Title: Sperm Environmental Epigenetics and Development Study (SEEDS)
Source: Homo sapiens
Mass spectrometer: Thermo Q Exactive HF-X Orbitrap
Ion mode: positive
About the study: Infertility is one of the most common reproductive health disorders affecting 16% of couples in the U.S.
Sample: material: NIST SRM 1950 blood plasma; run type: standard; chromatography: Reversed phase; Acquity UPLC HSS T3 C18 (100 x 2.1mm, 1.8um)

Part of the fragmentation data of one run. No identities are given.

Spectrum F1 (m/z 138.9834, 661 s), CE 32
81.5584  95
122.5212  100

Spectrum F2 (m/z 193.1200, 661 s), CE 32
72.9371  23
84.9597  100
90.9476  12
115.0070  12
116.9626  23
132.9577  40
133.0172  33
146.9680  20
150.9689  11
160.9521  18
161.0121  97
164.9796  14
178.9645  16
179.0233  36

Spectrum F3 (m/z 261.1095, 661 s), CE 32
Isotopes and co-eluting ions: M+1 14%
65.2725  1
84.9592  1
135.0139  1
261.1091  100

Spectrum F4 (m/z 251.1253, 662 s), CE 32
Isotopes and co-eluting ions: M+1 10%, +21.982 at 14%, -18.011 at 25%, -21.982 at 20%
84.9595  22
98.9841  13
99.0811  12
116.9845  11
161.0119  34
173.0120  41
174.0391  10
188.9702  59
204.9652  15
206.9798  100
218.9805  40
219.1366  12
236.9919  64

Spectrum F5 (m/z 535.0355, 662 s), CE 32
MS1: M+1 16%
142.0682  5
144.0856  8
183.9515  22
188.0742  69
201.9623  6
293.9592  17
301.9834  29
302.9885  100
303.0681  5
347.9691  14
348.9751  62
529.8760  4
535.0346  51

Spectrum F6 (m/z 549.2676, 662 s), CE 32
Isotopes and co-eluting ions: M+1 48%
87.8749  14
199.0201  26
217.0308  15
373.2347  75
549.2696  100

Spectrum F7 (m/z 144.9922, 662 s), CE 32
71.0493  2
84.9597  100
88.0761  3
98.9868  9
99.0442  7
100.9580  4
102.9703  10
116.9977  5
117.0701  4
135.0076  2

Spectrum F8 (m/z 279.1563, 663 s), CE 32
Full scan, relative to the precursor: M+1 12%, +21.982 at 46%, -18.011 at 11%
80.9477  3
84.9595  7
123.0414  4
149.0232  19
163.0729  5
203.1057  4
208.8847  6
214.9188  3
221.1147  21
232.9277  7
233.0708  4
235.8937  3
261.1472  5
279.1575  100

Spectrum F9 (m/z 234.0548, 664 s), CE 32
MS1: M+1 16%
72.9368  16
84.9599  30
90.9475  32
119.0469  13
132.9559  13
144.9578  13
145.0495  100
156.0414  21
173.0503  16
173.9748  14
174.0515  57
202.0470  83
220.0285  27

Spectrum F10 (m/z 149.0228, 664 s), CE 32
84.9599  100
94.0706  5
121.0287  7
149.0242  27

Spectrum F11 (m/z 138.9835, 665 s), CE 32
57.8746  75
73.2254  74
125.0393  100
127.0411  89

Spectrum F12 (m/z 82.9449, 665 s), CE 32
55.0546  100
56.0497  28

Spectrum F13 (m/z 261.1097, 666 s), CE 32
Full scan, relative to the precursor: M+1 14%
84.9596  1
135.0127  1
247.0471  1
261.1091  100

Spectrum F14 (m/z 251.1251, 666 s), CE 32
80.9480  21
84.9604  13
98.9851  26
161.0093  26
173.0111  43
173.0418  12
174.9556  12
188.9693  64
206.9811  100
218.9799  39
219.0562  18
220.9967  16
223.0117  16
236.9913  68

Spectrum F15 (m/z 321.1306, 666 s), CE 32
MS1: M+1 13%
100.9408  1
206.8880  2
306.9329  1
321.1292  100

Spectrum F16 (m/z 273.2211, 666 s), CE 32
81.0699  17
145.1014  12
147.1172  15
159.1169  26
161.1327  13
173.1326  12
199.1487  13
201.1646  15
202.9135  13
218.8686  19
220.8827  21
255.2106  100
258.8994  14
273.2232  62

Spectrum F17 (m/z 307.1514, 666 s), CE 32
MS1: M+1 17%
80.9477  13
84.9600  15
202.8742  9
220.8797  16
222.8822  13
257.0508  9
260.8979  11
292.9252  12
307.1483  100

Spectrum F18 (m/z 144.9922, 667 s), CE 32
56.9649  2
84.9597  100
98.9868  8
99.0441  8
100.9581  3
102.9700  9
116.9969  5
117.0690  3
143.1187  2

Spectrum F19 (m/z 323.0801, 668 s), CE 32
72.9376  26
160.9925  33
179.0013  65
190.8729  53
197.0121  78
206.8688  31
208.8829  100
218.8672  62
220.8855  29
224.8783  19
277.0887  22
295.0814  49
308.9377  70
323.0814  52

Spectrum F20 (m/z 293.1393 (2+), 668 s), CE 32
202.8730  27
218.8687  27
220.8850  38
227.1181  33
230.8897  21
239.1194  19
248.9009  45
279.9185  33
285.1252  100
285.6245  38
286.1299  37
293.1393  94
296.9520  23
299.1380  63

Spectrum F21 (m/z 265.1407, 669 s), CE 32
70.9491  5
84.9600  14
139.0741  5
172.9744  5
202.9858  20
208.8866  8
218.8706  7
220.9507  6
220.9947  27
227.9519  10
232.9962  13
237.9075  16
251.0072  15
265.1378  100

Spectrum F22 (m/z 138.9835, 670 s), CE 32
60.7995  65
125.0384  100

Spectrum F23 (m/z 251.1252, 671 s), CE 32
80.9479  16
84.9598  30
98.9839  22
139.0754  11
146.8614  12
161.0112  38
173.0116  49
188.9708  48
191.0204  12
206.9806  100
218.9785  45
219.0549  16
236.9907  64

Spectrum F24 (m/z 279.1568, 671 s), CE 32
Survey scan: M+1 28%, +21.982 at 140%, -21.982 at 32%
80.9476  10
84.9596  25
149.0233  57
190.8726  8
205.0782  8
208.8829  16
223.0757  7
232.9273  22
233.0682  18
235.0112  8
236.8791  11
251.0779  10
265.9395  6
279.1580  100

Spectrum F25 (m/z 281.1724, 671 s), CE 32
80.9482  32
84.9599  44
197.8912  37
208.8830  43
226.8907  38
248.9688  56
249.1475  100
252.8834  39
253.8798  63
267.0712  56

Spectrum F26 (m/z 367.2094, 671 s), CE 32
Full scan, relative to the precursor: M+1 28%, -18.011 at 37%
80.9482  10
321.1216  6
349.1935  5
367.2110  100

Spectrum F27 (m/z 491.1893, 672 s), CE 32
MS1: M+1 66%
63.0424  6
100.9452  7
112.0757  18
198.0612  10
199.0284  9
229.0853  26
230.0884  31
315.1614  100
491.1875  54

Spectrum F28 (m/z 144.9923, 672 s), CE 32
71.0489  2
84.9598  100
88.0759  3
98.9866  8
99.0444  7
100.9575  3
102.9702  9
116.9980  6
117.0391  2
127.0387  2
143.1175  3

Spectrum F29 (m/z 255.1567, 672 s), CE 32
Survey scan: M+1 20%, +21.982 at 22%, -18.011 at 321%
80.9475  9
84.9594  28
127.0367  69
139.0734  13
168.9250  7
196.9191  16
211.0264  7
213.0118  7
225.0416  8
227.0219  7
240.9380  23
241.0366  11
241.9482  6
255.1602  100

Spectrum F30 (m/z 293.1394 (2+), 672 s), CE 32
84.9599  28
202.8713  30
218.8681  24
220.8834  54
230.8887  22
235.0626  27
248.8997  64
253.0767  55
261.9106  31
264.8225  22
279.0537  47
279.9207  39
293.1413  100
297.0669  54

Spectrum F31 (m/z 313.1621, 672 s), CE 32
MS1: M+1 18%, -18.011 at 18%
80.9482  1
84.9593  1
91.0541  5
149.0228  3
185.1156  1
220.8815  1
267.1182  1
281.0519  3
283.0295  2
296.9573  1
297.0494  1
299.0616  14
300.0604  1
313.1620  100

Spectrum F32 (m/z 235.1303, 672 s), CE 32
84.9599  24
100.9912  8
140.8950  10
163.0266  12
174.9010  8
179.1074  9
188.9693  15
189.0448  24
202.9834  12
206.9290  12
206.9779  10
207.0550  28
220.9069  16
235.1304  100

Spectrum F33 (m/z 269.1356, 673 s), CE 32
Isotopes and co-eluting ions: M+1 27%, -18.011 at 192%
80.9477  23
84.9599  42
139.0721  15
173.0492  42
175.0457  21
210.9352  25
222.8996  35
240.9100  26
255.0885  22
269.1335  100

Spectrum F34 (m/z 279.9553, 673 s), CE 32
55.9348  38
71.9295  24
72.9371  29
84.9595  36
90.9476  30
149.0234  58
184.0202  15
187.0049  15
201.0200  34
234.0550  100
235.8931  29
248.0706  44
252.0676  41
265.9409  18

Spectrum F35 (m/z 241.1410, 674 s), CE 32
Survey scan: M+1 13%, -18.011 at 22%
55.9344  5
84.9599  5
99.0806  3
105.0335  10
182.9412  3
183.9120  41
185.9251  3
201.9223  14
208.9881  5
209.1150  100
227.0270  7
227.9369  11
229.0026  8
241.1418  91

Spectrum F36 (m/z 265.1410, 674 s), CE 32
84.9596  26
176.9004  15
187.0645  32
202.9850  33
205.0744  100
208.8848  12
219.0873  16
220.9940  38
223.0859  17
227.9510  14
232.9954  18
237.9077  19
251.0087  15
251.9234  11

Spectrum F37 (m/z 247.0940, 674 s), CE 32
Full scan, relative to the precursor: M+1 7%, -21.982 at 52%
84.9599  39
158.9281  22
171.0081  18
184.9107  40
186.9245  18
187.0643  40
189.0168  20
201.0158  21
205.0747  100
219.0251  48
219.0914  15
223.0861  25
232.9276  36
233.0355  33

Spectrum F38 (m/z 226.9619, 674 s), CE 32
57.0703  4
84.9597  26
90.9769  5
102.9705  2
134.9590  5
153.0906  6
182.9903  4
195.0994  16
209.1147  9
209.1537  100
212.9454  18
212.9973  2

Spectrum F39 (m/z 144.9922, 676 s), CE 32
71.9516  3
84.9598  100
98.9869  9
99.0438  8
100.9586  3
102.9705  10
116.9991  5
127.0391  2
143.1176  2

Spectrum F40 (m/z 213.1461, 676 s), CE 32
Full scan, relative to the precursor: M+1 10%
84.9594  1
88.0757  2
134.9751  1
159.0132  1
160.9825  1
168.9752  2
180.9825  1
182.9911  1
183.9128  4
198.9879  4
199.0623  2
201.9230  1
203.9360  1
213.1464  100

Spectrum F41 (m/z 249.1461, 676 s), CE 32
58.9611  6
84.9596  5
99.0813  5
156.8916  7
170.9602  8
174.9028  8
188.9682  12
192.9126  5
202.8957  17
202.9855  9
217.1227  9
220.9065  24
220.9946  6
249.1495  100

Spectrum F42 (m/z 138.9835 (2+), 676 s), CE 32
73.1204  100
77.6272  86
168.2472  92
171.0655  98
178.0417  81
215.2334  92

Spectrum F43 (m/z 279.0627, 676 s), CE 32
80.9480  25
84.9599  48
149.0236  100
171.0081  18
186.9907  13
190.8719  16
208.8822  35
232.9276  33
233.0691  25
235.0145  13
250.8477  16
264.8719  13

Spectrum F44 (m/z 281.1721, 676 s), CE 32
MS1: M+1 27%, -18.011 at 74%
81.0692  14
84.9596  27
100.9361  15
180.8910  18
208.8809  24
217.1198  36
226.8883  16
248.9059  15
248.9734  16
249.1465  100
253.8795  25
265.0175  21
266.9980  21
267.0674  17

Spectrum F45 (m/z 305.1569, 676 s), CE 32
51.9406  7
67.9351  9
84.9601  6
201.8657  12
202.8731  29
203.8805  11
218.8686  49
219.8749  16
220.8840  45
234.9003  6
242.9056  6
276.8539  5
290.9592  10
305.1595  100

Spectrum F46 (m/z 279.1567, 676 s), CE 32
80.9478  17
84.9596  36
149.0239  100
190.8721  16
208.8841  30
232.9258  40
233.0690  24
250.9328  14
251.0812  20
265.9324  13
279.1534  93

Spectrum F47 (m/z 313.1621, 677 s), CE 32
80.9479  7
91.0542  36
95.0849  4
148.8162  3
149.0240  15
253.1965  5
265.0168  4
281.0506  19
283.0295  17
295.2081  8
296.9533  9
297.0419  6
299.0620  100
300.0642  4

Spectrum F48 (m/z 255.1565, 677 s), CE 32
80.9475  29
84.9598  100
139.0730  52
196.9206  40
211.0280  20
212.9449  20
213.0097  22
222.9926  29
225.0412  23
227.0235  39
237.1470  39
240.9399  89
241.0374  59
241.9522  24

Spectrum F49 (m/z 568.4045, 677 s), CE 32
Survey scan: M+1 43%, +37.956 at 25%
50.0430  100
86.4103  87
164.2779  95

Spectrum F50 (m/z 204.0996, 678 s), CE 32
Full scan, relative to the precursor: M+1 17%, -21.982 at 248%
72.9375  27
84.9598  44
125.9622  43
126.0537  36
143.9723  88
157.9517  39
158.1187  24
161.9821  38
172.9877  31
175.9622  94
187.9751  38
189.9786  71
190.9953  100
204.1012  90

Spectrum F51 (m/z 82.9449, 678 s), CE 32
55.0546  100
56.0498  26

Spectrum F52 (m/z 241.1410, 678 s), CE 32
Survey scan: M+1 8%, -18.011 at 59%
55.9349  7
84.9602  19
99.0811  11
105.0342  18
168.9262  8
182.9418  11
183.9121  100
201.9222  44
208.9857  9
209.1157  58
227.0260  19
227.9364  27
229.0019  26
241.1427  59

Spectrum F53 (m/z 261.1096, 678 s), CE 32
84.9597  84
97.1011  57
135.0138  100
153.0235  93
169.9257  56
173.0497  41
185.9254  48
186.9313  50
201.0443  74
204.9396  55
214.9617  52
220.8838  49
232.9697  58
247.0526  60

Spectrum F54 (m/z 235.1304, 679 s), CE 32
57.0700  9
84.9599  29
145.0181  13
163.0288  18
170.9581  11
179.1067  8
188.9699  10
189.0442  24
203.0566  14
206.9295  10
207.0548  30
220.9071  12
220.9893  11
235.1304  100

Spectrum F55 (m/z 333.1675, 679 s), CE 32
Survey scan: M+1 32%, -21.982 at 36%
54.0173  6
202.8759  7
218.8679  12
322.6641  5
333.1641  100

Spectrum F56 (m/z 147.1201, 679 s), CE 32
56.9426  64
72.9374  67
84.9596  30
88.0403  34
90.9478  43
96.9370  40
102.9480  41
104.9635  58
105.0724  99
115.0502  30
116.9645  51
118.9435  33
119.0860  61
132.9590  100

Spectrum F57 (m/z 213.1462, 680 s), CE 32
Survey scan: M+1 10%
84.9596  2
88.0755  4
106.9796  2
134.9749  3
136.9922  1
146.9694  2
159.0124  2
160.9837  2
168.9743  4
180.9780  2
183.9122  6
198.9876  8
201.9225  3
213.1467  100

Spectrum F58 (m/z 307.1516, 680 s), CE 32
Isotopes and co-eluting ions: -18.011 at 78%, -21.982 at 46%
80.9477  24
84.9387  13
84.9596  28
141.8632  11
197.0152  11
207.0343  28
218.8716  11
222.8822  19
225.0418  21
251.0206  30
260.8899  10
269.0327  20
278.8545  12
307.1552  100

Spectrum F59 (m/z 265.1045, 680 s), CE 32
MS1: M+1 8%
72.9369  1
76.8888  1
84.9590  4
172.9730  1
176.8997  1
190.9819  2
202.9829  3
208.8810  2
220.9941  5
227.9497  2
232.9950  1
237.9047  1
251.0083  3
265.1020  100

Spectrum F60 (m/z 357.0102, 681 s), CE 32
58.0653  80
71.0607  44
86.0965  100
106.9140  49
134.1188  48
157.1003  55
202.8751  65
225.0036  81
296.9535  78
308.9722  65

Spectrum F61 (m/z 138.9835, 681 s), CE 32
125.0401  100

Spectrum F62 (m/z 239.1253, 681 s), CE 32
225.0456  100

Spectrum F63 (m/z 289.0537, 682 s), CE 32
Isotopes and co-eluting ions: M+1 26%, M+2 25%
84.9596  6
140.0258  7
165.0216  3
226.0925  4
242.9286  6
243.0910  4
289.0548  100

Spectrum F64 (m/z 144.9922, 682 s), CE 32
84.9598  100
88.0754  3
98.9868  10
99.0440  7
100.9581  4
102.9705  8
116.9985  5
117.0396  2
127.0386  2
143.1188  2

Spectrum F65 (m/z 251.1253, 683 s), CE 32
80.9477  15
84.9600  19
98.9847  22
116.9841  13
149.0257  15
161.0107  30
173.0109  45
174.9538  14
188.9697  54
206.9801  100
218.9802  44
219.0557  21
220.9964  24
236.9901  71

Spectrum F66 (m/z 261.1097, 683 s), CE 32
84.9593  88
135.0127  100
153.0237  70
168.9241  47
184.9122  35
185.9251  34
186.9318  29
187.9368  33
201.0451  74
204.9379  44
214.9607  81
220.8804  45
247.0485  39

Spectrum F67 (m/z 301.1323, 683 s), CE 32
80.9469  3
84.9596  5
155.0367  4
166.0882  3
173.0472  6
175.0432  10
193.0533  6
199.0626  9
217.0748  4
219.0869  4
254.8413  5
286.9330  4
287.0340  3
301.1316  100

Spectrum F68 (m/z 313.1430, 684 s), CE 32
91.0544  36
95.0860  4
99.0806  5
102.9480  5
149.0243  20
265.0205  5
266.8620  4
266.9957  4
281.0514  17
283.0313  12
296.9571  5
297.0442  6
299.0616  100
300.0638  6

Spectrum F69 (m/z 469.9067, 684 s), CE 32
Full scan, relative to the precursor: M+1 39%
71.0794  41
202.8733  43
203.8802  100
312.2730  41
378.4601  41

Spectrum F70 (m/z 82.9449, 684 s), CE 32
55.0545  100
56.0499  22

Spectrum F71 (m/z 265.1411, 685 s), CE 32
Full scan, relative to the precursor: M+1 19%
84.9597  36
96.9378  11
107.0858  10
153.8061  10
176.9012  11
202.9841  31
208.8824  17
218.9807  10
220.9960  46
232.9946  22
237.9057  31
251.0075  24
265.1380  100

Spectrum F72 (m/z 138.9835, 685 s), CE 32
85.2574  88
131.1735  100

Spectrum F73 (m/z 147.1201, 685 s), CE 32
56.9430  46
72.9375  57
84.9593  41
90.9480  28
91.0549  36
99.0923  33
100.9325  29
104.9640  62
105.0726  99
115.0504  32
118.9436  34
119.0869  72
130.0884  29
132.9597  100

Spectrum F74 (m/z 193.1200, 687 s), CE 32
56.9650  12
72.9372  22
84.9597  100
90.9479  13
115.0066  14
116.9625  22
132.9573  41
133.0173  36
146.9680  24
160.9526  16
161.0122  97
164.9801  13
178.9638  16
179.0227  38

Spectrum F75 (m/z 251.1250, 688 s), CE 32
84.9597  28
98.9843  20
145.1019  23
161.0105  31
173.0114  55
173.0977  22
177.0892  20
188.9698  50
205.1234  23
206.9798  100
218.9801  35
219.0579  17
233.1172  27
236.9901  57

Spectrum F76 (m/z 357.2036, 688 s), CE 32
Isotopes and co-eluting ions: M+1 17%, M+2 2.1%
357.2035  100

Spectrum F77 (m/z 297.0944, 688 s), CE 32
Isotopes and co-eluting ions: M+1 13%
73.0469  17
84.9598  16
91.0578  8
181.0836  30
208.8832  12
224.8786  8
225.0773  13
253.8659  19
265.0203  29
267.0003  26
268.8202  10
281.0524  69
283.0286  100
285.0455  21

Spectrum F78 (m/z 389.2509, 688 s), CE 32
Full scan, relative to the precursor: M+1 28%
80.9470  2
171.8320  2
357.2069  8
389.2531  100

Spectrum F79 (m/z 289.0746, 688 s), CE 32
84.9598  17
116.9847  19
131.0005  11
143.0004  13
158.9954  16
173.0115  22
174.9907  16
189.0064  14
242.8743  7
242.9302  18
243.0869  8
257.1143  61
274.9490  9
275.0765  100

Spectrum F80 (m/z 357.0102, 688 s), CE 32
356.2016  2
357.2036  100

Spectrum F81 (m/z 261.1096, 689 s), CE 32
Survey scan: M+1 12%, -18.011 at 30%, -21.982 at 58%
61.0397  38
84.9603  76
133.0175  47
135.0133  100
153.0236  57
168.9224  42
169.9255  35
173.0483  45
201.0459  66
203.9406  29
204.9397  41
214.9616  66
229.0757  29
232.9733  29

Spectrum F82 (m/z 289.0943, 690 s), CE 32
84.9596  13
116.9843  26
131.0006  11
140.9838  7
143.0003  9
158.9945  21
170.9955  7
173.0105  26
174.9903  19
189.0053  14
216.8720  5
242.9301  10
257.1139  66
275.0772  100

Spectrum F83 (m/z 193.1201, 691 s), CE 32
72.9372  18
84.9597  100
90.9480  13
115.0065  13
116.9622  20
132.9578  35
133.0172  30
146.9678  20
150.9691  11
160.9526  16
161.0121  87
164.9790  12
178.9654  14
179.0230  37

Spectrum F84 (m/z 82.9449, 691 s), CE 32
55.0546  100
56.0497  26
82.9452  11

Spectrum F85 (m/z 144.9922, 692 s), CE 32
71.9520  3
84.9597  100
88.0759  3
98.9867  8
99.0441  7
100.9587  4
102.9703  10
116.9976  4
127.0388  2

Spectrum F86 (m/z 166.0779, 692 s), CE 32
74.9377  12
84.9598  18
88.9536  10
91.9399  27
92.9482  11
104.9484  83
105.9657  11
106.9639  100
120.9432  10
122.9581  10
134.9586  11
138.9538  7
152.9694  19
166.0770  45

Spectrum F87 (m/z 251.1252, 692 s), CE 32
84.9602  22
98.9836  15
99.0804  15
116.9847  15
161.0123  35
173.0117  52
188.9708  51
191.0245  16
205.1232  18
206.9807  100
218.9813  42
219.0596  16
233.1163  25
236.9914  85

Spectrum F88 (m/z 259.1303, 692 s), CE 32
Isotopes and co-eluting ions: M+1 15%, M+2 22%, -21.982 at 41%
84.9599  6
139.0726  1
168.9260  4
185.9282  4
186.9360  2
203.9392  4
212.9465  7
213.9592  5
218.8692  3
230.9568  4
231.9693  3
244.9291  1
245.0479  4
259.1304  100

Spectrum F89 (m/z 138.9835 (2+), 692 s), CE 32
61.9456  96
90.7055  95
94.1418  96
219.0667  100

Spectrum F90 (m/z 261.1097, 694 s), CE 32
84.9602  88
135.0131  100
153.0251  49
168.9264  21
169.9256  32
185.9276  25
186.9311  44
201.0462  60
204.9408  30
214.9624  60
218.8678  32
220.8889  21
232.8810  28
247.0538  30

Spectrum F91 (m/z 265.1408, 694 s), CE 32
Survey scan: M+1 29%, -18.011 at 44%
68.9333  18
84.9596  68
121.0671  19
146.9741  28
194.9103  23
202.9849  85
220.9966  100
227.9531  51
232.9937  46
236.9570  25
237.9075  49
250.8991  26
251.0069  51
251.9236  28
